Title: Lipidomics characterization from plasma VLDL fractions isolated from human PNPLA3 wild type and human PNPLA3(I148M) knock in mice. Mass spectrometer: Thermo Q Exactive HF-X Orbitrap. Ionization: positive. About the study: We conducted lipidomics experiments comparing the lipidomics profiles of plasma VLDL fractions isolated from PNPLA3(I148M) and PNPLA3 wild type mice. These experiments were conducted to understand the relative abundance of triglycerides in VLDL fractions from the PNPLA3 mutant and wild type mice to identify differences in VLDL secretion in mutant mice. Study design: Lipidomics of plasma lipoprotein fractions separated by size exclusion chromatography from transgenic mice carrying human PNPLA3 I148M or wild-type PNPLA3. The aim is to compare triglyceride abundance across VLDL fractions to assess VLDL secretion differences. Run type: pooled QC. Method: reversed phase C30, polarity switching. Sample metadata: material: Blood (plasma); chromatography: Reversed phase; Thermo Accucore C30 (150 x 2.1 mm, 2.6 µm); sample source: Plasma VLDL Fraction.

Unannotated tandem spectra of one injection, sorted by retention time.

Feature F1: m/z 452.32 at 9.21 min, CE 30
mz | abundance %
52.02 | 39
63.93 | 37
68.03 | 39
68.04 | 40
68.05 | 38
68.11 | 45
73.97 | 46
77.10 | 42
77.22 | 36
84.28 | 37
107.30 | 41
113.21 | 36
115.26 | 40
225.45 | 100

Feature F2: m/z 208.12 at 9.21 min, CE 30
mz | abundance %
51.06 | 80
60.40 | 74
60.48 | 77
65.39 | 84
65.41 | 83
70.55 | 89
77.31 | 90
82.49 | 96
84.44 | 100
109.36 | 81
113.08 | 88
131.56 | 85
158.03 | 81
204.67 | 97

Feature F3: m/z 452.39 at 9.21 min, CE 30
mz | abundance %
55.63 | 39
58.85 | 35
67.92 | 34
67.98 | 45
77.11 | 36
102.10 | 34
106.38 | 34
114.25 | 37
115.26 | 36
154.63 | 37
186.14 | 36
225.24 | 100
280.30 | 38
301.49 | 48

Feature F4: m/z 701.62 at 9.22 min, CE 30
mz | abundance %
62.89 | 40
62.92 | 37
65.43 | 37
65.47 | 32
74.07 | 32
77.25 | 30
101.29 | 32
123.63 | 34
222.10 | 58
222.11 | 100
301.49 | 45
337.01 | 32
365.48 | 32
424.32 | 31

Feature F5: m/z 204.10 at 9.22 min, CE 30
mz | abundance %
53.72 | 77
59.45 | 76
59.67 | 77
65.22 | 75
67.43 | 87
70.81 | 87
70.82 | 95
73.85 | 76
74.66 | 100
77.23 | 74
78.97 | 75
88.34 | 89
142.08 | 76
150.45 | 76

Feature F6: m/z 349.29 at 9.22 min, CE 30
mz | abundance %
77.82 | 34
110.49 | 30
155.76 | 32
160.65 | 30
165.10 | 35
222.60 | 31
222.61 | 100
222.63 | 32
250.79 | 31
287.14 | 32
301.49 | 45
306.23 | 31
330.58 | 31
338.23 | 33

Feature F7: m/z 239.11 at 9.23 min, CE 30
mz | abundance %
62.83 | 45
65.67 | 39
68.09 | 46
70.95 | 43
70.98 | 43
84.13 | 36
94.93 | 40
125.85 | 35
135.38 | 34
146.01 | 38
167.45 | 42
167.72 | 38
222.99 | 100

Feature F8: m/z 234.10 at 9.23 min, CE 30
mz | abundance %
53.12 | 55
63.31 | 66
68.49 | 54
69.44 | 55
77.90 | 60
85.34 | 58
91.07 | 55
95.68 | 56
96.78 | 55
114.21 | 56
121.24 | 56
156.50 | 56
224.69 | 100
224.71 | 57

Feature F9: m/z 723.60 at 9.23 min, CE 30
mz | abundance %
54.50 | 52
55.78 | 62
57.33 | 66
60.43 | 62
62.84 | 61
77.26 | 63
199.70 | 61
205.39 | 68
225.62 | 100
312.81 | 65
336.98 | 62
374.15 | 62
521.87 | 58
642.82 | 60

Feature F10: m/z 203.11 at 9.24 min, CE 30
mz | abundance %
53.40 | 78
55.02 | 98
58.45 | 75
62.88 | 85
64.80 | 96
74.01 | 89
100.32 | 84
101.42 | 86
110.88 | 89
145.77 | 100
165.40 | 93
181.75 | 83
198.90 | 85

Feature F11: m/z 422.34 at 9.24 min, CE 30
mz | abundance %
53.65 | 14
65.44 | 12
65.44 | 12
68.12 | 14
70.87 | 15
74.07 | 15
83.55 | 13
90.11 | 13
154.59 | 13
221.14 | 100
286.39 | 14
301.48 | 16
301.49 | 28
383.95 | 13

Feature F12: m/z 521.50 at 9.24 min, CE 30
mz | abundance %
54.27 | 18
60.96 | 18
63.43 | 18
63.45 | 21
72.39 | 18
102.99 | 18
150.34 | 19
221.12 | 36
221.14 | 100
238.03 | 19
301.49 | 37
324.56 | 19
455.03 | 18
473.97 | 18

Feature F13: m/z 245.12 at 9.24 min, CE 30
mz | abundance %
51.99 | 33
52.87 | 37
62.75 | 41
68.05 | 34
68.17 | 39
80.21 | 40
83.27 | 33
107.53 | 35
112.15 | 36
121.37 | 38
126.80 | 34
191.83 | 35
216.84 | 39
222.41 | 100

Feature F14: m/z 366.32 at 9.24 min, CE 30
mz | abundance %
62.81 | 33
62.82 | 38
65.30 | 34
70.02 | 41
77.25 | 36
84.54 | 35
90.38 | 35
99.91 | 36
123.11 | 38
131.65 | 35
132.07 | 34
185.41 | 35
223.25 | 100
301.49 | 43

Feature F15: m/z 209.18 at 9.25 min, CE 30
mz | abundance %
55.56 | 92
57.77 | 88
65.37 | 79
68.04 | 95
68.05 | 98
74.03 | 77
80.71 | 79
99.08 | 89
108.95 | 82
130.86 | 100
143.85 | 85
158.80 | 84
162.27 | 79
182.95 | 82

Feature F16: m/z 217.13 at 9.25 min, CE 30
mz | abundance %
50.89 | 97
58.42 | 84
59.08 | 97
61.03 | 84
61.11 | 87
62.89 | 83
65.52 | 78
71.11 | 92
75.80 | 84
77.34 | 92
92.54 | 99
102.43 | 88
149.34 | 87
179.85 | 100

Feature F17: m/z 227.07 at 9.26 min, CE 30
mz | abundance %
58.03 | 63
63.38 | 62
65.90 | 67
68.43 | 72
71.50 | 78
93.75 | 62
106.69 | 62
110.67 | 59
119.28 | 74
119.68 | 67
137.30 | 63
145.61 | 62
149.32 | 63
224.88 | 100

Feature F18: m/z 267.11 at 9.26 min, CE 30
mz | abundance %
62.91 | 13
68.23 | 14
68.24 | 15
70.99 | 13
95.96 | 13
102.83 | 15
104.22 | 13
157.64 | 15
160.72 | 14
163.73 | 14
186.36 | 13
187.50 | 14
221.38 | 100
238.75 | 13

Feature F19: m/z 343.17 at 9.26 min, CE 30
mz | abundance %
60.98 | 29
63.37 | 33
65.94 | 35
67.20 | 30
68.63 | 35
90.69 | 29
99.89 | 33
104.89 | 31
150.91 | 32
222.69 | 29
222.70 | 100
288.47 | 32
301.49 | 51
333.40 | 33

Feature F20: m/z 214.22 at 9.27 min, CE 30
mz | abundance %
52.00 | 83
55.18 | 82
58.99 | 91
59.15 | 78
65.36 | 85
65.43 | 75
68.19 | 100
74.07 | 83
74.10 | 85
77.40 | 81
82.39 | 83
181.09 | 92
208.95 | 85

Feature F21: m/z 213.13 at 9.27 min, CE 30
mz | abundance %
50.17 | 75
50.68 | 79
61.03 | 97
63.42 | 99
65.90 | 100
65.91 | 82
68.65 | 79
81.41 | 82
85.08 | 92
94.24 | 73
102.77 | 99
109.43 | 83
192.25 | 83
211.28 | 77

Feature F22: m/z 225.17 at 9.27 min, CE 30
mz | abundance %
62.85 | 74
68.04 | 67
68.06 | 67
68.08 | 100
77.28 | 82
77.85 | 59
80.71 | 68
82.27 | 56
100.30 | 65
132.83 | 56
132.99 | 66
147.91 | 62
171.47 | 67
172.12 | 59

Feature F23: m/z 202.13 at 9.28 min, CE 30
mz | abundance %
51.56 | 69
58.14 | 65
62.98 | 66
65.52 | 67
68.15 | 74
71.10 | 100
73.77 | 62
74.16 | 78
106.85 | 76
119.45 | 79
139.35 | 66
149.34 | 65
166.48 | 66
188.89 | 68

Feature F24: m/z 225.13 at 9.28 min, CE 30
mz | abundance %
54.65 | 82
56.63 | 83
62.75 | 80
62.77 | 98
65.30 | 93
67.99 | 100
70.84 | 88
77.26 | 89
86.55 | 85
88.12 | 88
106.37 | 86
107.19 | 79
151.94 | 92
187.04 | 94

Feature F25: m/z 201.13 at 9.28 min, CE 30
mz | abundance %
65.32 | 100
70.92 | 90
77.16 | 87
84.40 | 81
93.04 | 79
95.45 | 85
107.34 | 82
113.52 | 79
122.02 | 74
138.88 | 78
149.33 | 91
158.92 | 89
165.33 | 89
191.70 | 92

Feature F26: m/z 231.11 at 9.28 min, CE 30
mz | abundance %
51.65 | 45
63.42 | 75
65.36 | 65
68.11 | 57
68.14 | 61
70.98 | 60
100.13 | 56
102.07 | 64
119.06 | 63
137.54 | 77
206.10 | 62
211.90 | 61
223.86 | 100

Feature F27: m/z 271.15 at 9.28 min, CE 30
mz | abundance %
62.74 | 64
62.74 | 53
62.77 | 45
63.68 | 53
67.85 | 50
95.33 | 49
108.25 | 45
117.49 | 45
151.58 | 52
167.94 | 50
186.01 | 44
224.86 | 100
224.87 | 90
234.01 | 50

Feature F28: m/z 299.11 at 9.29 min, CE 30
mz | abundance %
51.35 | 32
66.07 | 33
68.54 | 32
71.16 | 30
80.27 | 30
160.33 | 33
164.53 | 32
198.03 | 32
204.97 | 33
212.45 | 30
213.13 | 30
223.25 | 38
223.34 | 100
224.02 | 37

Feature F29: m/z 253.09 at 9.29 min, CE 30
mz | abundance %
62.79 | 39
62.87 | 39
65.30 | 31
65.35 | 34
65.36 | 33
105.35 | 33
109.39 | 34
186.28 | 33
214.99 | 39
225.36 | 100
250.32 | 34

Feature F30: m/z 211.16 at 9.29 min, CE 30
mz | abundance %
55.81 | 76
65.24 | 77
65.30 | 86
65.32 | 84
65.38 | 85
67.61 | 73
70.79 | 83
80.60 | 74
110.25 | 99
143.51 | 78
159.64 | 100
162.21 | 78
192.18 | 82
202.88 | 81

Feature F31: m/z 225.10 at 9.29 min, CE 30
mz | abundance %
50.65 | 97
52.70 | 82
73.66 | 94
73.77 | 92
80.72 | 84
91.27 | 84
92.49 | 84
120.09 | 91
184.11 | 92
197.02 | 100
198.78 | 87
217.20 | 91
224.90 | 92

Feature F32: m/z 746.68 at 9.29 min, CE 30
mz | abundance %
62.71 | 30
89.70 | 29
134.82 | 29
158.73 | 31
185.22 | 29
203.59 | 31
204.64 | 30
219.76 | 30
224.24 | 100
269.99 | 30
397.09 | 33
465.83 | 31
638.65 | 33
703.73 | 38

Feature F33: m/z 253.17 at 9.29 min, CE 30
mz | abundance %
53.59 | 34
58.27 | 32
62.18 | 38
63.31 | 39
63.41 | 34
65.83 | 39
65.96 | 30
68.64 | 34
189.46 | 33
192.69 | 36
195.40 | 40
210.52 | 51
210.82 | 34
224.23 | 100

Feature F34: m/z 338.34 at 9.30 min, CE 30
mz | abundance %
65.37 | 31
71.01 | 28
77.28 | 26
77.28 | 34
86.23 | 29
119.05 | 28
150.19 | 33
170.21 | 27
208.82 | 27
222.61 | 100
261.08 | 28
261.76 | 28
301.49 | 39
313.97 | 29

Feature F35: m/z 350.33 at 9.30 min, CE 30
mz | abundance %
52.54 | 17
53.44 | 17
68.10 | 19
68.65 | 17
73.57 | 19
74.21 | 18
77.23 | 18
77.99 | 18
107.36 | 18
137.19 | 21
187.76 | 19
221.95 | 100
301.49 | 43
342.38 | 19

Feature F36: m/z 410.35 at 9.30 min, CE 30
mz | abundance %
55.89 | 15
62.16 | 15
62.85 | 16
97.20 | 17
97.86 | 14
101.58 | 16
103.28 | 15
150.29 | 16
186.11 | 16
221.30 | 100
253.06 | 16
290.77 | 17
291.84 | 16
301.49 | 35

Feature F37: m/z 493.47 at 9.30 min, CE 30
mz | abundance %
62.85 | 25
68.06 | 29
74.10 | 28
84.33 | 24
88.87 | 25
102.33 | 28
109.27 | 24
162.79 | 28
173.82 | 25
221.96 | 47
221.98 | 100
242.50 | 24
254.72 | 28
301.48 | 33

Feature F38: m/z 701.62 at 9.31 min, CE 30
mz | abundance %
65.47 | 17
71.01 | 19
74.00 | 18
81.69 | 20
98.03 | 19
153.92 | 18
155.67 | 18
194.53 | 19
221.59 | 100
240.90 | 18
301.49 | 20
327.19 | 17
417.33 | 17
529.70 | 20

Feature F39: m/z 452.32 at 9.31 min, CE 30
mz | abundance %
57.69 | 45
65.34 | 51
65.36 | 48
68.00 | 57
74.90 | 45
110.24 | 46
117.06 | 48
152.82 | 46
165.73 | 50
205.01 | 52
225.36 | 100
264.79 | 46
352.82 | 58
384.29 | 48

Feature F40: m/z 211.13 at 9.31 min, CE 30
mz | abundance %
54.43 | 88
62.97 | 100
65.43 | 78
65.44 | 84
65.47 | 91
65.47 | 84
67.04 | 82
70.99 | 92
77.30 | 91
84.51 | 100
89.82 | 90
106.04 | 84
179.36 | 88
184.31 | 82

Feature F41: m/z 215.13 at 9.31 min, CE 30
mz | abundance %
53.64 | 92
65.92 | 100
68.64 | 81
68.65 | 78
74.59 | 82
77.90 | 81
89.12 | 95
90.25 | 83
103.04 | 86
109.62 | 80
114.39 | 86
138.53 | 88
147.57 | 81
211.36 | 88

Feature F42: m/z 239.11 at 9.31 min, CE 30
mz | abundance %
60.51 | 24
62.94 | 19
63.57 | 22
68.14 | 29
78.00 | 23
93.67 | 24
105.29 | 21
106.63 | 24
164.46 | 22
222.11 | 100

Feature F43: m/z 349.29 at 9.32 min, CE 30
mz | abundance %
58.50 | 37
67.19 | 38
67.97 | 41
80.04 | 34
105.42 | 35
128.14 | 34
138.16 | 36
156.71 | 34
191.44 | 38
195.39 | 38
205.52 | 34
215.71 | 38
223.80 | 100
238.63 | 37

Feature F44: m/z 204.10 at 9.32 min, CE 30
mz | abundance %
51.08 | 82
58.26 | 79
63.34 | 78
65.84 | 100
65.88 | 91
65.89 | 86
69.70 | 85
71.60 | 94
77.72 | 81
81.35 | 91
101.70 | 85
150.54 | 78
154.01 | 83
168.03 | 86

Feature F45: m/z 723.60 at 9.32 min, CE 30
mz | abundance %
65.40 | 28
70.96 | 32
81.04 | 29
92.60 | 26
97.25 | 28
98.11 | 29
146.32 | 29
154.88 | 27
223.00 | 100
274.81 | 26
283.50 | 31
296.51 | 26
301.49 | 39
509.97 | 28

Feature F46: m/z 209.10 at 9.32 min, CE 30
mz | abundance %
65.36 | 82
66.68 | 85
72.31 | 100
76.76 | 82
77.19 | 85
82.77 | 82
127.69 | 86

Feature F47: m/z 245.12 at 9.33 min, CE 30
mz | abundance %
65.37 | 67
68.04 | 72
68.08 | 64
68.08 | 65
70.91 | 56
73.77 | 58
73.91 | 79
73.95 | 65
107.00 | 62
107.28 | 59
131.07 | 57
186.56 | 66
225.61 | 67
225.62 | 100

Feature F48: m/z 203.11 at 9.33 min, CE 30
mz | abundance %
55.92 | 67
63.38 | 74
65.33 | 69
68.07 | 100
73.87 | 81
119.10 | 90

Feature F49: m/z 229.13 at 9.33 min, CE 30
mz | abundance %
56.36 | 18
65.97 | 20
73.93 | 26
86.45 | 21
88.20 | 19
93.44 | 21
98.21 | 22
99.57 | 19
104.02 | 20
114.96 | 20
128.53 | 18
137.37 | 20
142.21 | 21
221.93 | 100

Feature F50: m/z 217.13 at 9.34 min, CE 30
mz | abundance %
51.91 | 73
58.09 | 87
58.26 | 92
62.85 | 74
65.42 | 76
65.44 | 77
67.61 | 85
68.09 | 100
71.52 | 80
92.25 | 87
102.09 | 81
105.30 | 78
166.82 | 74
168.09 | 73

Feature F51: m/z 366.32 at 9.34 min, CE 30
mz | abundance %
62.82 | 40
65.26 | 40
65.29 | 46
67.95 | 48
68.07 | 39
68.28 | 40
70.83 | 40
92.46 | 43
111.12 | 45
115.03 | 40
117.70 | 41
225.42 | 100
236.52 | 42
301.49 | 46

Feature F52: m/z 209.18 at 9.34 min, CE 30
mz | abundance %
53.96 | 78
56.88 | 83
65.30 | 84
70.83 | 84
93.08 | 100
98.16 | 80
108.30 | 90
108.70 | 87
117.31 | 85
145.91 | 88
149.58 | 84
151.33 | 78
174.06 | 93
206.89 | 100

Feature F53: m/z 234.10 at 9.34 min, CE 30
mz | abundance %
52.94 | 55
60.97 | 63
66.01 | 57
93.43 | 55
112.73 | 56
136.53 | 56
145.90 | 53
146.28 | 57
167.34 | 57
178.05 | 58
207.42 | 64
224.70 | 100
225.10 | 59
225.13 | 68

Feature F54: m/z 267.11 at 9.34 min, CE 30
mz | abundance %
50.84 | 32
51.51 | 29
61.51 | 27
67.80 | 39
70.57 | 29
70.66 | 32
73.70 | 29
111.21 | 34
135.77 | 30
194.86 | 28
221.70 | 100
221.71 | 49
227.71 | 29
247.38 | 27

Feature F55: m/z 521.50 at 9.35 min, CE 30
mz | abundance %
63.86 | 19
71.92 | 20
74.29 | 20
90.50 | 20
197.34 | 22
221.12 | 45
221.14 | 100
247.82 | 22
275.80 | 19
276.28 | 19
292.71 | 23
301.49 | 31
364.68 | 20
492.24 | 23

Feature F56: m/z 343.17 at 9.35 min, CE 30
mz | abundance %
62.91 | 23
70.95 | 35
77.05 | 27
115.26 | 28
135.73 | 25
150.25 | 23
154.19 | 27
160.93 | 25
189.94 | 25
221.11 | 100
221.13 | 85
281.21 | 26
301.49 | 67
302.52 | 28

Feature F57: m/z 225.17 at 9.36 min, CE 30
mz | abundance %
53.41 | 83
62.92 | 68
62.92 | 71
68.03 | 89
81.16 | 81
84.36 | 86
107.79 | 85
145.64 | 82
151.34 | 75
154.19 | 72
201.92 | 76
209.41 | 92
209.44 | 100
215.50 | 84

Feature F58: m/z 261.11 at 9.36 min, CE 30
mz | abundance %
50.59 | 45
52.80 | 46
53.42 | 49
55.99 | 44
62.19 | 50
73.77 | 49
73.94 | 46
91.68 | 44
106.43 | 44
118.34 | 44
122.10 | 53
140.21 | 63
225.26 | 99
225.27 | 100

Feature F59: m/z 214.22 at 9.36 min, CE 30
mz | abundance %
58.61 | 87
63.00 | 80
66.45 | 87
73.99 | 90
77.27 | 77
80.66 | 99
86.66 | 89
88.35 | 96
97.34 | 78
113.67 | 89
117.09 | 85
119.56 | 77
150.52 | 100
206.40 | 90

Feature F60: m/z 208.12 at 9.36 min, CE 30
mz | abundance %
56.54 | 86
60.41 | 85
63.41 | 100
65.82 | 92
69.50 | 91
77.95 | 85
89.09 | 97
97.87 | 84
104.87 | 97
109.25 | 92
111.57 | 83
114.73 | 84
139.07 | 85
154.46 | 87

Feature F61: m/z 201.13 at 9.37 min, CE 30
mz | abundance %
57.28 | 100
62.87 | 94
65.33 | 83
73.77 | 97
87.95 | 98
101.96 | 92
106.15 | 82
108.00 | 97
168.98 | 91

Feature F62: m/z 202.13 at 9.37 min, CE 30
mz | abundance %
56.36 | 73
60.31 | 78
62.92 | 100
64.24 | 99
75.83 | 96
79.02 | 80
87.92 | 85
111.31 | 81
115.16 | 87
119.19 | 83
159.96 | 82

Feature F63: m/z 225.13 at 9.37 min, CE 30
mz | abundance %
52.16 | 10
52.81 | 10
53.54 | 10
55.74 | 11
62.61 | 11
77.37 | 13
89.34 | 10
102.79 | 12
181.81 | 11
205.74 | 10
220.76 | 100

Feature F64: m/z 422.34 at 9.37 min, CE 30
mz | abundance %
57.03 | 38
65.90 | 39
68.21 | 35
78.62 | 33
116.34 | 33
125.67 | 33
147.99 | 34
188.74 | 32
196.73 | 35
221.82 | 65
221.84 | 100
227.33 | 40
257.40 | 33
301.48 | 42

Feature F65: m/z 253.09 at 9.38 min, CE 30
mz | abundance %
50.40 | 47
64.54 | 53
65.30 | 64
67.04 | 56
69.17 | 50
70.96 | 56
77.13 | 56
83.74 | 53
87.11 | 56
119.53 | 53
120.44 | 58
169.62 | 52
224.78 | 100

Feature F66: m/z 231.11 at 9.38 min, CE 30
mz | abundance %
53.19 | 47
53.47 | 50
65.38 | 60
65.44 | 56
68.83 | 47
80.69 | 48
84.27 | 45
84.43 | 51
85.24 | 45
121.96 | 49
164.06 | 45
188.35 | 46
223.86 | 100
223.87 | 91

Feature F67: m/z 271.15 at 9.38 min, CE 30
mz | abundance %
53.76 | 37
55.42 | 35
55.99 | 36
62.78 | 36
65.29 | 40
89.59 | 35
100.16 | 35
110.22 | 42
115.27 | 37
126.82 | 34
193.11 | 44
207.20 | 39
224.86 | 100

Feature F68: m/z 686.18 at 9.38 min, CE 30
mz | abundance %
58.58 | 53
74.59 | 50
77.84 | 71
85.12 | 48
89.01 | 47
155.74 | 58
206.53 | 50
225.12 | 67
301.48 | 96
301.50 | 100
378.62 | 53
402.85 | 53
422.63 | 49
599.54 | 54

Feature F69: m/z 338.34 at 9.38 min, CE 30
mz | abundance %
63.82 | 46
70.96 | 48
70.97 | 48
74.01 | 48
77.31 | 45
83.98 | 48
107.48 | 44
115.27 | 53
121.29 | 48
190.81 | 52
208.06 | 45
224.94 | 62
224.95 | 100
235.57 | 49

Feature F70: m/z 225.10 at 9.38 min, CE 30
mz | abundance %
51.02 | 36
53.93 | 37
60.35 | 35
61.74 | 39
62.74 | 35
63.72 | 37
67.65 | 37
68.06 | 38
74.23 | 37
77.20 | 35
88.14 | 40
122.73 | 43
224.72 | 39
225.36 | 100

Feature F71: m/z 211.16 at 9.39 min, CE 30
mz | abundance %
56.29 | 80
60.02 | 78
60.37 | 99
62.69 | 73
62.83 | 72
65.82 | 77
66.65 | 75
70.84 | 100
86.21 | 84
92.45 | 71
110.06 | 94
112.48 | 73
181.36 | 79
207.85 | 78

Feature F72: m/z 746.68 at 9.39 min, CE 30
mz | abundance %
55.41 | 55
55.58 | 47
58.09 | 42
58.50 | 45
62.76 | 51
65.29 | 42
73.79 | 50
73.91 | 45
90.79 | 41
92.30 | 49
97.00 | 47
157.07 | 45
225.29 | 100
237.21 | 40

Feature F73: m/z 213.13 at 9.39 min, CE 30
mz | abundance %
56.51 | 82
59.07 | 86
63.35 | 87
63.38 | 99
64.01 | 93
70.21 | 84
81.37 | 100
81.43 | 86
88.94 | 85
94.58 | 81
116.02 | 98
125.90 | 88
156.88 | 94
166.36 | 85

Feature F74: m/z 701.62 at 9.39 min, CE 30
mz | abundance %
62.93 | 27
67.26 | 29
86.68 | 29
126.07 | 29
150.37 | 30
151.50 | 31
202.53 | 28
210.81 | 30
222.61 | 100
303.31 | 29
411.35 | 28
532.66 | 31
621.34 | 31
656.56 | 31

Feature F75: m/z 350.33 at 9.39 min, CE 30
mz | abundance %
65.40 | 24
68.10 | 23
68.18 | 22
86.19 | 19
112.94 | 20
166.90 | 19
179.03 | 20
205.35 | 19
221.95 | 100
287.36 | 19
291.29 | 23
301.49 | 35
304.73 | 19
321.21 | 20

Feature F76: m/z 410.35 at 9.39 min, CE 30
mz | abundance %
65.39 | 44
65.39 | 34
77.25 | 40
88.59 | 35
90.20 | 34
102.40 | 34
117.64 | 38
127.80 | 34
221.30 | 100
221.31 | 85
238.69 | 34
280.52 | 37
301.49 | 62
375.73 | 37

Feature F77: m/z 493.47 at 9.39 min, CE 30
mz | abundance %
63.65 | 31
65.30 | 30
68.03 | 34
73.78 | 29
73.93 | 34
77.13 | 37
84.83 | 30
101.73 | 36
157.90 | 29
194.39 | 32
203.94 | 26
224.25 | 100
310.15 | 30
429.60 | 31

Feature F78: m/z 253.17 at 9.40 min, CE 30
mz | abundance %
50.28 | 35
53.00 | 36
63.26 | 36
68.69 | 41
68.84 | 38
74.46 | 41
92.67 | 41
118.62 | 45
127.00 | 45
142.85 | 39
164.18 | 40
224.24 | 100

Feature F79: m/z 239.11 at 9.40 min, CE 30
mz | abundance %
51.59 | 15
52.96 | 14
53.96 | 16
68.12 | 16
74.74 | 17
142.29 | 17
156.21 | 16
202.90 | 16
217.96 | 16
221.97 | 100

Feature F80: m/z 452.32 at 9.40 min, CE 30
mz | abundance %
65.34 | 25
65.34 | 37
65.37 | 32
68.96 | 26
107.44 | 25
115.24 | 26
131.32 | 25
143.93 | 28
144.30 | 25
172.87 | 28
221.47 | 41
221.48 | 100
301.49 | 42
321.67 | 29

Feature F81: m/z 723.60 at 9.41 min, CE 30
mz | abundance %
51.26 | 36
60.53 | 30
62.92 | 37
65.46 | 29
68.19 | 28
77.34 | 34
123.96 | 29
159.88 | 32
222.10 | 100
232.86 | 34
252.56 | 31
385.83 | 30
409.96 | 29
610.88 | 29

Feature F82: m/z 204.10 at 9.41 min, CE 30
mz | abundance %
54.77 | 82
62.84 | 76
65.37 | 88
67.96 | 83
68.06 | 100
77.22 | 79
80.39 | 76
80.70 | 87
102.08 | 86
102.10 | 95
126.10 | 79
131.34 | 75
132.14 | 83
190.49 | 75

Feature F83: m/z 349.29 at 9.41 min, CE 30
mz | abundance %
53.40 | 46
60.46 | 48
77.17 | 54
83.73 | 47
86.90 | 50
88.88 | 49
92.45 | 47
101.82 | 51
135.72 | 44
136.17 | 45
204.45 | 47
223.80 | 100
228.93 | 49
247.44 | 45

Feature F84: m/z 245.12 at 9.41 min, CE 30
mz | abundance %
54.02 | 31
54.88 | 29
57.22 | 25
68.12 | 31
70.99 | 41
92.02 | 32
101.32 | 32
181.70 | 29
222.99 | 100
223.00 | 64
224.00 | 31

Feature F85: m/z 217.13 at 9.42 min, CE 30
mz | abundance %
62.82 | 88
65.36 | 91
68.08 | 93
73.98 | 100
77.10 | 90
95.10 | 87
102.15 | 90
111.80 | 81
115.84 | 99
143.84 | 88
173.97 | 83
186.26 | 94
194.80 | 88
201.29 | 96

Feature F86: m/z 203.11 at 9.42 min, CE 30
mz | abundance %
62.83 | 91
62.87 | 83
77.55 | 100
111.92 | 90
128.88 | 92
134.54 | 97
169.19 | 90
200.53 | 83

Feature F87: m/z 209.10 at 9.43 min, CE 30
mz | abundance %
57.86 | 85
62.88 | 85
65.33 | 94
65.33 | 90
65.34 | 100
65.44 | 85
67.97 | 94
73.93 | 94
77.21 | 83
88.41 | 99
90.09 | 85
102.11 | 87
113.25 | 94
117.38 | 82

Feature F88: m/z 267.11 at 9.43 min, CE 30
mz | abundance %
59.84 | 49
62.86 | 45
68.11 | 47
68.16 | 42
71.04 | 53
109.59 | 44
122.33 | 46
144.59 | 54
144.80 | 44
162.29 | 44
162.57 | 41
217.32 | 50
222.41 | 100
222.42 | 76

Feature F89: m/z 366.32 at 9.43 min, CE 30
mz | abundance %
57.32 | 27
65.31 | 25
65.34 | 27
66.23 | 29
68.01 | 27
68.07 | 35
76.83 | 28
97.07 | 25
107.30 | 25
217.27 | 26
223.25 | 100
265.13 | 25
265.73 | 27
317.48 | 26

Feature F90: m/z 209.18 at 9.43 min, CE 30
mz | abundance %
60.93 | 87
62.08 | 100
62.77 | 89
62.77 | 93
65.33 | 89
67.21 | 87
67.98 | 90
80.38 | 89
84.47 | 83
108.07 | 90
160.89 | 88
170.62 | 96
171.65 | 96
175.13 | 94

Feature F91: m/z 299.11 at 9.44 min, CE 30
mz | abundance %
63.37 | 34
65.39 | 33
65.90 | 31
65.94 | 35
68.62 | 36
68.66 | 38
71.55 | 37
104.10 | 31
119.01 | 33
119.71 | 30
119.71 | 31
223.34 | 52
223.35 | 100
237.96 | 34
